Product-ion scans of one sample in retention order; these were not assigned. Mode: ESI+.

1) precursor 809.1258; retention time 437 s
|mz|Relative intensity|
|-----|-----|
|184.073|64|
|184.089|11|
|511.424|18|
|571.180|63|
|601.500|40|
|615.182|100|
|624.538|10|
|624.570|10|
|625.589|30|
|749.562|83|
|749.592|22|
|784.583|62|
|809.122|11|

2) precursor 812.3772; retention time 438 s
|mz|Relative intensity|
|-----|-----|
|86.099|1|
|125.001|4|
|184.010|2|
|184.074|100|
|185.076|11|
|441.983|2|
|616.178|3|
|617.180|4|
|618.003|13|
|618.184|17|
|627.540|1|
|764.512|1|
|793.660|4|
|794.653|2|
|794.681|2|
|809.124|3|
|810.101|4|

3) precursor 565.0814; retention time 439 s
|mz|Relative intensity|
|-----|-----|
|116.970|4|
|159.019|1|
|184.856|1|
|195.036|26|
|252.954|2|
|268.951|3|
|310.997|6|
|329.009|12|
|353.040|2|
|371.055|100|
|371.375|1|
|565.089|9|

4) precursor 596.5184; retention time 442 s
|mz|Relative intensity|
|-----|-----|
|205.196|7|
|299.259|16|
|299.284|3|
|337.273|20|
|369.347|26|
|402.207|9|
|499.543|3|
|561.489|100|
|579.493|8|

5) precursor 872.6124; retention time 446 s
|mz|Relative intensity|
|-----|-----|
|184.073|4|
|219.173|1|
|546.368|2|
|575.504|5|
|599.502|3|
|687.616|1|
|688.636|1|
|689.546|9|
|787.607|1|
|813.540|12|
|813.581|1|
|813.625|1|
|814.630|33|
|852.653|1|
|855.597|1|
|855.735|1|
|855.769|2|
|872.617|100|

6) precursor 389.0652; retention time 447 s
|mz|Relative intensity|
|-----|-----|
|116.969|32|
|134.979|5|
|152.990|2|
|195.036|100|
|329.007|2|
|371.055|16|
|389.065|5|

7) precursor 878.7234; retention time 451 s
|mz|Relative intensity|
|-----|-----|
|184.072|6|
|577.520|5|
|577.542|2|
|578.515|2|
|578.539|4|
|579.532|5|
|603.529|2|
|604.544|3|
|605.546|12|
|638.584|31|
|762.573|18|
|818.532|2|
|819.079|2|
|819.500|2|
|820.630|4|
|821.647|8|
|821.688|3|
|878.723|100|

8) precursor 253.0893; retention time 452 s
|mz|Relative intensity|
|-----|-----|
|59.065|41|
|88.938|1|
|114.954|3|
|116.969|73|
|117.972|1|
|134.979|6|
|152.989|3|
|195.037|100|
|253.088|9|

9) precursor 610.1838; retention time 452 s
|mz|Relative intensity|
|-----|-----|
|73.050|2|
|147.065|2|
|221.084|11|
|267.000|10|
|281.051|13|
|285.013|1|
|299.063|1|
|326.966|3|
|341.018|1|
|355.068|55|
|371.101|2|
|400.984|7|
|415.036|4|
|489.058|3|
|577.131|3|
|593.163|2|
|608.289|1|
|610.183|100|

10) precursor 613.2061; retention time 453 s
|mz|Relative intensity|
|-----|-----|
|147.066|12|
|221.085|17|
|222.084|12|
|223.084|16|
|267.003|13|
|268.000|25|
|269.010|10|
|281.050|21|
|283.046|21|
|284.048|16|
|355.068|39|
|356.069|63|
|357.067|72|
|358.068|100|
|402.987|19|
|417.033|15|
|418.038|17|
|492.058|16|

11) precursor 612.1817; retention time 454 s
|mz|Relative intensity|
|-----|-----|
|73.049|3|
|221.085|7|
|223.083|7|
|266.999|10|
|267.999|3|
|268.991|4|
|282.055|3|
|313.275|6|
|314.281|7|
|338.275|4|
|355.066|17|
|356.071|15|
|357.071|33|
|402.983|5|
|417.036|3|
|576.508|9|
|577.513|4|
|612.181|100|

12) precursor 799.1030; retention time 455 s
|mz|Relative intensity|
|-----|-----|
|184.072|25|
|217.019|49|
|217.043|2|
|393.060|3|
|411.045|100|
|411.091|3|
|418.063|2|
|587.038|13|
|587.064|12|
|605.007|4|
|605.080|68|
|781.066|2|
|799.112|13|

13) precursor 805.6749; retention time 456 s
|mz|Relative intensity|
|-----|-----|
|143.118|3|
|143.161|1|
|184.073|22|
|185.076|1|
|386.273|1|
|387.293|1|
|418.317|1|
|420.326|1|
|616.623|4|
|622.501|1|
|622.607|7|
|643.626|1|
|664.599|2|
|745.443|4|
|746.475|2|
|746.604|16|
|758.966|1|
|805.673|100|

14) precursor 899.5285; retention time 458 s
|mz|Relative intensity|
|-----|-----|
|86.103|6|
|195.034|5|
|195.053|23|
|237.084|100|
|822.629|19|
|899.521|49|

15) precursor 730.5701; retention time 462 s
|mz|Relative intensity|
|-----|-----|
|93.073|2|
|149.128|3|
|184.077|1|
|294.309|3|
|294.322|1|
|307.295|11|
|339.289|58|
|339.311|2|
|339.318|3|
|392.296|27|
|392.326|2|
|466.335|5|
|589.560|19|
|730.569|100|

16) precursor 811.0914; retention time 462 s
|mz|Relative intensity|
|-----|-----|
|125.003|3|
|184.074|45|
|186.073|2|
|506.370|2|
|557.164|1|
|558.178|2|
|616.178|20|
|617.179|100|
|626.588|6|
|627.572|15|
|627.591|16|
|750.586|7|
|751.587|34|
|790.630|10|

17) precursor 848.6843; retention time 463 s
|mz|Relative intensity|
|-----|-----|
|184.073|19|
|575.506|2|
|789.487|1|
|789.576|2|
|790.634|100|

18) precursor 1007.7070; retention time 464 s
|mz|Relative intensity|
|-----|-----|
|184.073|11|
|813.681|100|
|1007.714|23|

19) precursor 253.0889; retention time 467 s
|mz|Relative intensity|
|-----|-----|
|59.064|44|
|88.938|3|
|114.953|3|
|116.968|71|
|134.978|5|
|152.989|4|
|195.036|100|
|253.090|9|

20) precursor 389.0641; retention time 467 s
|mz|Relative intensity|
|-----|-----|
|116.968|33|
|134.979|5|
|152.989|2|
|195.036|100|
|329.008|1|
|371.055|17|
|389.065|6|

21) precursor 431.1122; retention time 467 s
|mz|Relative intensity|
|-----|-----|
|116.969|19|
|134.977|4|
|195.036|68|
|237.083|100|
|413.105|2|

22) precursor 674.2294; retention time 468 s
|mz|Relative intensity|
|-----|-----|
|555.171|2|
|557.165|5|
|614.183|16|
|614.219|3|
|614.277|1|
|616.174|100|
|674.232|21|

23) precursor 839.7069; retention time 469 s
|mz|Relative intensity|
|-----|-----|
|184.073|23|
|656.576|1|
|656.609|1|
|779.550|1|
|779.599|1|
|780.565|2|
|780.606|3|
|781.605|1|
|821.704|1|
|837.024|1|
|839.695|100|

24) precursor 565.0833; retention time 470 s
|mz|Relative intensity|
|-----|-----|
|116.969|3|
|195.036|29|
|268.948|4|
|295.001|1|
|310.995|4|
|329.007|15|
|353.040|3|
|369.894|2|
|371.054|100|
|565.084|8|

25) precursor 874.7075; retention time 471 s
|mz|Relative intensity|
|-----|-----|
|184.074|14|
|575.503|97|
|576.499|6|
|576.522|5|
|577.517|90|
|600.506|10|
|601.516|100|
|603.526|11|
|689.647|11|
|815.499|7|
|815.566|8|
|816.644|29|
|816.675|10|
|816.707|8|
|835.664|5|
|836.659|7|
|844.657|7|
|857.756|14|

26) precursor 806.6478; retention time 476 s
|mz|Relative intensity|
|-----|-----|
|125.000|1|
|166.063|1|
|184.074|17|
|185.078|1|
|186.079|1|
|264.269|1|
|361.279|1|
|387.289|3|
|420.327|2|
|446.340|1|
|600.605|1|
|665.584|2|
|746.482|1|
|747.604|1|
|783.674|1|
|801.683|4|
|804.037|1|
|806.651|100|

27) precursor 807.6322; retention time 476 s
|mz|Relative intensity|
|-----|-----|
|184.076|20|
|185.079|4|
|388.286|6|
|420.329|20|
|421.325|12|
|613.471|6|
|624.625|35|
|666.582|6|
|666.612|6|
|748.617|100|
|748.645|18|
|805.105|11|

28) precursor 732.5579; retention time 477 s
|mz|Relative intensity|
|-----|-----|
|135.116|2|
|147.117|5|
|149.129|3|
|161.132|2|
|184.074|6|
|203.178|2|
|219.213|3|
|243.220|4|
|247.246|2|
|250.177|2|
|259.243|3|
|339.277|5|
|346.204|5|
|364.212|29|
|369.349|41|
|591.571|3|
|617.509|26|
|732.554|100|

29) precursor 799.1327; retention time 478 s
|mz|Relative intensity|
|-----|-----|
|217.017|68|
|217.043|2|
|411.045|100|
|587.052|24|
|605.066|12|
|605.087|26|

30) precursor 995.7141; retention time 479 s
|mz|Relative intensity|
|-----|-----|
|184.073|13|
|783.659|1|
|801.685|100|
|995.713|31|

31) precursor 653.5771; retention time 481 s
|mz|Relative intensity|
|-----|-----|
|59.064|90|
|59.081|19|
|109.100|7|
|355.286|52|
|356.295|100|
|379.279|83|
|380.291|37|
|407.315|43|
|547.475|8|
|635.609|62|

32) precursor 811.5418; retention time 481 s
|mz|Relative intensity|
|-----|-----|
|184.074|41|
|185.076|5|
|217.018|42|
|262.254|2|
|558.168|6|
|616.181|16|
|617.128|2|
|617.180|100|
|617.511|94|
|628.561|2|
|631.620|4|
|631.642|2|
|793.677|15|
|808.625|2|
|809.019|3|
|811.540|32|

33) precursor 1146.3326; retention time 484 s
|mz|Relative intensity|
|-----|-----|
|266.999|1|
|281.052|3|
|297.080|1|
|341.018|3|
|355.070|11|
|371.102|11|
|415.037|1|
|429.090|9|
|445.120|9|
|503.108|3|
|519.138|2|
|577.125|1|
|593.160|1|
|651.147|1|
|1095.255|1|
|1111.290|10|
|1142.716|1|
|1146.325|100|

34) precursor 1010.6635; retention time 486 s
|mz|Relative intensity|
|-----|-----|
|184.074|12|
|814.108|4|
|815.701|18|
|816.706|100|
|950.642|8|
|1010.665|72|

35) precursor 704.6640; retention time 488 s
|mz|Relative intensity|
|-----|-----|
|59.065|13|
|135.118|1|
|138.136|1|
|155.108|3|
|184.074|13|
|184.086|3|
|185.076|1|
|317.213|17|
|318.219|4|
|335.231|8|
|336.220|4|
|369.352|16|
|369.376|4|
|370.355|21|
|407.306|11|
|599.496|3|
|628.652|1|
|704.671|100|

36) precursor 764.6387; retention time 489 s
|mz|Relative intensity|
|-----|-----|
|184.073|6|
|185.079|2|
|253.256|2|
|282.277|5|
|327.301|3|
|340.282|3|
|385.274|4|
|465.349|2|
|467.372|16|
|491.372|26|
|512.303|1|
|575.501|14|
|575.533|1|
|579.535|97|
|603.528|1|
|747.596|1|
|762.174|1|
|764.630|100|

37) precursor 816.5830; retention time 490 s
|mz|Relative intensity|
|-----|-----|
|86.098|1|
|125.000|3|
|184.074|100|
|185.076|25|
|798.692|9|
|814.110|8|

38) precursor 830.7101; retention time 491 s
|mz|Relative intensity|
|-----|-----|
|184.073|18|
|185.078|4|
|198.089|5|
|199.095|1|
|264.269|1|
|282.287|1|
|300.292|2|
|632.635|2|
|650.645|20|
|668.653|49|
|771.512|1|
|812.688|1|
|816.688|1|
|816.719|1|
|822.713|1|
|823.705|2|
|828.095|1|
|830.710|100|

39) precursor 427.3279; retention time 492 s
|mz|Relative intensity|
|-----|-----|
|86.100|3|
|162.949|22|
|184.079|2|
|222.023|3|
|232.982|3|
|264.272|5|
|308.213|8|
|418.319|20|
|418.353|29|
|427.328|100|

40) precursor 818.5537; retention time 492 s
|mz|Relative intensity|
|-----|-----|
|125.000|3|
|184.073|100|
|185.076|35|
|186.077|21|
|800.699|5|
|816.129|3|

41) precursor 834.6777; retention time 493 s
|mz|Relative intensity|
|-----|-----|
|184.073|3|
|392.387|1|
|518.856|2|
|614.619|4|
|632.631|7|
|651.533|1|
|743.133|1|
|776.656|1|
|794.576|1|
|805.134|5|
|805.177|1|
|832.021|1|
|834.674|100|

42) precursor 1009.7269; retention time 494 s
|mz|Relative intensity|
|-----|-----|
|184.074|13|
|815.700|100|
|1009.731|25|

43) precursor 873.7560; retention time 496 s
|mz|Relative intensity|
|-----|-----|
|184.073|18|
|574.494|2|
|575.503|5|
|576.507|9|
|599.500|2|
|600.506|5|
|602.524|2|
|797.691|1|
|815.699|100|
|856.749|3|

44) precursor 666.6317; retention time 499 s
|mz|Relative intensity|
|-----|-----|
|59.063|1|
|264.270|2|
|282.281|2|
|300.291|1|
|311.291|4|
|318.302|3|
|369.302|4|
|369.350|3|
|427.328|3|
|630.614|4|
|631.551|20|
|648.631|36|
|649.552|4|
|666.639|100|

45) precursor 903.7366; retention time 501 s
|mz|Relative intensity|
|-----|-----|
|507.340|1|
|601.524|2|
|602.519|3|
|603.532|5|
|604.537|12|
|605.538|1|
|606.555|3|
|621.488|1|
|623.488|1|
|720.614|1|
|821.701|1|
|835.666|1|
|837.699|1|
|845.677|1|
|851.688|1|
|868.716|1|
|900.871|1|
|903.738|100|

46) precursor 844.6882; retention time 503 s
|mz|Relative intensity|
|-----|-----|
|184.073|35|
|318.325|2|
|547.471|17|
|599.504|9|
|599.533|2|
|601.514|2|
|645.627|2|
|654.610|2|
|659.600|4|
|664.660|11|
|682.672|31|
|784.609|3|
|786.615|3|
|792.620|3|
|827.708|3|
|832.023|2|
|834.678|100|
|837.682|13|

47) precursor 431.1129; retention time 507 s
|mz|Relative intensity|
|-----|-----|
|116.968|17|
|134.979|3|
|152.989|1|
|195.014|1|
|195.035|63|
|237.083|100|
|431.109|8|

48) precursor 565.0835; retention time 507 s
|mz|Relative intensity|
|-----|-----|
|116.968|3|
|195.036|24|
|268.950|4|
|295.003|2|
|310.996|7|
|329.007|14|
|353.043|3|
|369.885|2|
|371.054|100|
|565.085|7|

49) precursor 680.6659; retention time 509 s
|mz|Relative intensity|
|-----|-----|
|59.064|16|
|369.355|2|
|379.281|2|
|381.299|11|
|383.316|11|
|407.316|12|
|409.335|2|
|435.353|2|
|495.264|2|
|551.324|2|
|575.505|16|
|603.532|9|
|604.598|5|
|607.397|4|
|663.448|7|
|663.476|2|
|670.608|6|
|680.663|100|

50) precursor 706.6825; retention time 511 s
|mz|Relative intensity|
|-----|-----|
|59.063|13|
|184.074|3|
|185.072|2|
|369.352|2|
|370.370|2|
|407.317|6|
|409.329|9|
|630.641|4|
|688.581|11|
|689.596|6|
|704.439|3|
|706.687|100|

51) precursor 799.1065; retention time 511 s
|mz|Relative intensity|
|-----|-----|
|217.018|56|
|393.036|4|
|411.047|100|
|587.053|11|
|605.074|26|
|781.086|8|
|799.096|10|

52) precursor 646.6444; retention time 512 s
|mz|Relative intensity|
|-----|-----|
|119.085|1|
|131.084|1|
|252.274|4|
|264.269|48|
|271.242|2|
|341.315|4|
|628.623|11|
|629.526|2|
|629.583|6|
|646.648|100|

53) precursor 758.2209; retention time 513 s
|mz|Relative intensity|
|-----|-----|
|147.066|2|
|207.031|1|
|221.086|4|
|266.998|1|
|281.051|17|
|295.104|1|
|299.062|1|
|326.966|1|
|341.018|8|
|355.071|6|
|369.123|1|
|415.038|6|
|429.087|10|
|475.003|1|
|503.108|14|
|758.222|100|

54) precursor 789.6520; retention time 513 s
|mz|Relative intensity|
|-----|-----|
|59.066|9|
|147.067|3|
|184.075|24|
|185.080|7|
|186.078|5|
|281.050|10|
|326.971|7|
|341.022|9|
|341.037|2|
|370.357|3|
|491.379|12|
|503.119|6|
|533.413|2|
|604.545|18|
|648.656|7|
|704.543|5|
|729.584|7|
|789.663|100|

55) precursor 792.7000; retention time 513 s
|mz|Relative intensity|
|-----|-----|
|155.109|6|
|184.073|4|
|310.307|9|
|385.278|10|
|491.375|71|
|491.403|5|
|493.390|100|
|493.436|10|
|495.400|43|
|495.428|8|
|519.405|83|
|547.471|15|
|577.516|35|
|577.557|6|
|603.535|69|
|607.575|12|
|733.510|13|
|775.642|19|

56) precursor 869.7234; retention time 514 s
|mz|Relative intensity|
|-----|-----|
|184.073|2|
|195.040|1|
|313.283|2|
|575.500|7|
|575.521|1|
|589.483|6|
|613.483|12|
|684.596|2|
|784.584|3|
|784.628|2|
|793.612|3|
|848.696|48|
|848.757|2|
|851.707|3|
|851.722|8|
|866.922|4|
|866.956|2|
|869.714|100|

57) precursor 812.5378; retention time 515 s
|mz|Relative intensity|
|-----|-----|
|184.073|22|
|185.077|5|
|186.079|4|
|217.020|4|
|359.218|3|
|558.163|3|
|559.164|3|
|616.180|8|
|617.180|32|
|618.007|5|
|618.180|100|
|618.547|2|
|618.587|3|
|627.534|21|
|727.562|26|
|727.593|8|
|753.532|3|
|812.545|57|

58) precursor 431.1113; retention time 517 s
|mz|Relative intensity|
|-----|-----|
|116.969|19|
|134.980|4|
|152.988|3|
|177.021|1|
|195.036|69|
|237.083|100|
|431.110|7|

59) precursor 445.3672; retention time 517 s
|mz|Relative intensity|
|-----|-----|
|99.120|2|
|116.971|9|
|139.076|9|
|139.096|8|
|147.114|4|
|167.073|7|
|185.117|9|
|195.031|5|
|195.059|7|
|217.121|3|
|237.085|3|
|341.017|100|
|427.013|37|
|428.357|21|
|429.090|21|
|445.363|59|

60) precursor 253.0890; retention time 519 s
|mz|Relative intensity|
|-----|-----|
|59.064|47|
|88.939|2|
|114.953|4|
|116.969|88|
|134.979|8|
|152.989|4|
|177.026|1|
|195.036|100|
|253.090|7|

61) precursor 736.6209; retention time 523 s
|mz|Relative intensity|
|-----|-----|
|161.132|4|
|178.998|4|
|203.178|2|
|243.210|2|
|359.223|43|
|369.340|2|
|369.357|2|
|383.366|41|
|431.279|7|
|431.293|2|
|542.481|5|
|683.589|5|
|701.576|31|
|701.606|2|
|718.613|9|
|719.576|3|
|727.560|77|
|736.620|100|

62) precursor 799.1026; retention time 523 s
|mz|Relative intensity|
|-----|-----|
|217.018|52|
|393.031|3|
|409.770|2|
|411.048|100|
|587.050|15|
|605.075|34|
|781.083|7|
|781.115|1|
|799.103|11|

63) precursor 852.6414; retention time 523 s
|mz|Relative intensity|
|-----|-----|
|184.073|2|
|217.018|12|
|551.499|6|
|553.507|3|
|561.465|3|
|575.502|6|
|575.520|3|
|579.539|11|
|616.174|16|
|647.637|3|
|656.515|4|
|658.524|4|
|658.610|100|
|669.621|6|
|792.548|3|
|792.581|3|
|793.627|4|
|852.644|54|

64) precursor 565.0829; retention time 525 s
|mz|Relative intensity|
|-----|-----|
|116.969|3|
|195.036|24|
|268.949|2|
|310.997|4|
|329.007|12|
|353.045|2|
|371.054|100|
|565.083|7|

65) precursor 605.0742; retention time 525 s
|mz|Relative intensity|
|-----|-----|
|195.038|3|
|217.018|100|
|308.935|2|
|324.932|1|
|393.027|1|
|411.047|90|
|587.026|2|
|587.050|12|

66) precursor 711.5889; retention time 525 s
|mz|Relative intensity|
|-----|-----|
|161.132|1|
|163.095|2|
|165.089|2|
|203.123|3|
|325.231|1|
|343.250|15|
|427.352|2|
|446.437|1|
|711.587|100|

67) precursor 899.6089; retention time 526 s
|mz|Relative intensity|
|-----|-----|
|116.969|5|
|184.071|5|
|195.036|82|
|237.084|3|
|339.289|3|
|339.319|2|
|599.500|13|
|600.505|33|
|601.512|42|
|602.522|47|
|602.559|2|
|603.550|8|
|621.487|4|
|881.755|3|
|882.712|7|
|882.763|33|
|882.801|4|
|899.607|100|

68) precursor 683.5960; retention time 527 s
|mz|Relative intensity|
|-----|-----|
|165.092|9|
|177.090|6|
|191.102|3|
|203.108|5|
|217.134|3|
|265.264|4|
|383.314|7|
|384.315|7|
|427.354|21|
|438.358|4|
|445.370|21|
|466.387|3|
|522.452|5|
|647.654|7|
|665.662|24|
|665.685|3|
|681.436|3|
|683.594|100|

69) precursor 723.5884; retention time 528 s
|mz|Relative intensity|
|-----|-----|
|137.137|2|
|175.146|1|
|261.260|1|
|337.239|3|
|355.190|8|
|369.353|17|
|370.353|19|
|384.371|1|
|551.297|1|
|591.369|2|
|607.386|7|
|663.456|15|
|663.497|4|
|706.483|2|
|706.502|7|
|723.591|100|

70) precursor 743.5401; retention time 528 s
|mz|Relative intensity|
|-----|-----|
|164.985|1|
|209.014|1|
|221.054|4|
|359.208|4|
|360.221|6|
|602.521|2|
|725.542|20|
|743.537|100|

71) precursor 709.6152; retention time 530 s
|mz|Relative intensity|
|-----|-----|
|59.063|4|
|165.090|5|
|177.089|2|
|191.108|3|
|203.106|4|
|231.134|2|
|341.229|3|
|343.221|4|
|385.341|2|
|410.326|2|
|411.347|4|
|412.347|8|
|427.357|29|
|445.366|20|
|492.417|5|
|519.439|3|
|520.439|6|
|709.611|100|

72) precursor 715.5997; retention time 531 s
|mz|Relative intensity|
|-----|-----|
|135.118|1|
|161.131|1|
|215.188|1|
|243.207|1|
|257.236|2|
|261.258|2|
|301.297|1|
|319.229|8|
|369.353|1|
|370.354|1|
|397.383|28|
|445.207|4|
|463.211|1|
|561.456|1|
|655.170|1|
|697.587|6|
|697.656|1|
|715.599|100|

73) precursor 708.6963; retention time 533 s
|mz|Relative intensity|
|-----|-----|
|59.064|17|
|263.237|1|
|264.269|1|
|409.331|7|
|411.346|4|
|435.350|3|
|463.376|1|
|491.424|1|
|519.440|3|
|547.468|3|
|575.502|2|
|603.532|4|
|603.568|2|
|632.621|1|
|632.642|3|
|672.625|12|
|706.451|2|
|708.696|100|

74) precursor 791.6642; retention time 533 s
|mz|Relative intensity|
|-----|-----|
|59.066|5|
|184.071|6|
|359.219|1|
|461.285|5|
|461.333|1|
|494.382|2|
|507.406|5|
|535.432|3|
|579.532|1|
|602.528|4|
|606.555|12|
|701.529|3|
|731.576|6|
|732.505|1|
|745.575|2|
|755.587|3|
|771.605|1|
|791.663|100|

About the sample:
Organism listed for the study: Homo sapiens/Rattus norvegicus
Study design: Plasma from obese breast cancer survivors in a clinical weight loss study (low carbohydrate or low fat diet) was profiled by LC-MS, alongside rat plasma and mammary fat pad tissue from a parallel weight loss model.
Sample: method: QTOF positive mode
Title: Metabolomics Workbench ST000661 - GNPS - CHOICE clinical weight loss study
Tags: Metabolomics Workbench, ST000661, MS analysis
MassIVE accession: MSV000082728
